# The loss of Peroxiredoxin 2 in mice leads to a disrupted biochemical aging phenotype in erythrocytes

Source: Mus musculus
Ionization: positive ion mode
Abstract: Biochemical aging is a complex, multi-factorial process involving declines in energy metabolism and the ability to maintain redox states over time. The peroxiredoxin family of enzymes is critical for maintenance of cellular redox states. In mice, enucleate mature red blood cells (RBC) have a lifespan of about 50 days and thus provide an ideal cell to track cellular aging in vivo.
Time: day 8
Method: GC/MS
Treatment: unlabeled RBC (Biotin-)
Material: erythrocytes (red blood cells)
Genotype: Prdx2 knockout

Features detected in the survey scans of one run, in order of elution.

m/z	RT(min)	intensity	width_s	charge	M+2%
103.3	7.84	9.4e4	2	-	-
205.9	7.84	8.1e4	1	-	-
96.0	7.84	7.8e4	1	-	-
355.2	7.84	7.6e4	1	-	-
116.4	7.84	7.3e4	1	-	-
132.2	7.84	6.9e4	2	-	-
168.1	7.84	2.6e5	1	1	-
308.0	7.84	2.2e5	1	1	15
267.1	7.84	1.4e5	1	1	-
189.0	7.84	1.1e5	1	-	-
170.2	7.87	1.1e5	1	-	-
233.2	7.88	2.9e5	1	-	-
146.1	7.88	1.8e5	2	-	-
76.1	7.88	8.3e4	2	-	-
70.1	7.88	7.5e4	2	-	-
134.2	7.88	6.7e4	1	-	-
133.1	7.89	2.4e5	1	-	-
72.0	7.89	2.3e5	2	-	-
245.2	7.89	1.8e5	1	-	-
189.2	7.89	1.8e5	1	-	-
55.1	7.89	1.7e5	1	-	-
131.1	7.89	1.4e5	1	-	-
191.2	7.89	1.4e5	2	-	-
217.0	7.89	1.3e5	1	1	20
175.0	7.89	1.2e5	1	-	-
220.8	7.89	1.2e5	2	-	-
59.1	7.89	1.1e5	2	-	-
71.0	7.89	9.1e4	1	-	-
100.9	7.89	9.0e4	1	-	-
179.3	7.89	8.9e4	2	-	-
341.0	7.89	8.3e4	2	-	-
117.1	7.89	7.5e4	2	-	-
171.2	7.89	7.3e4	1	-	-
221.2	7.89	1.7e5	1	1	16
190.2	7.89	1.3e5	2	-	-
307.2	7.89	8.6e4	1	-	-
235.1	7.89	8.5e4	2	-	-
146.5	7.90	6.7e4	2	-	-
282.1	7.91	7.1e4	2	-	-
72.6	7.95	1.5e5	2	-	-
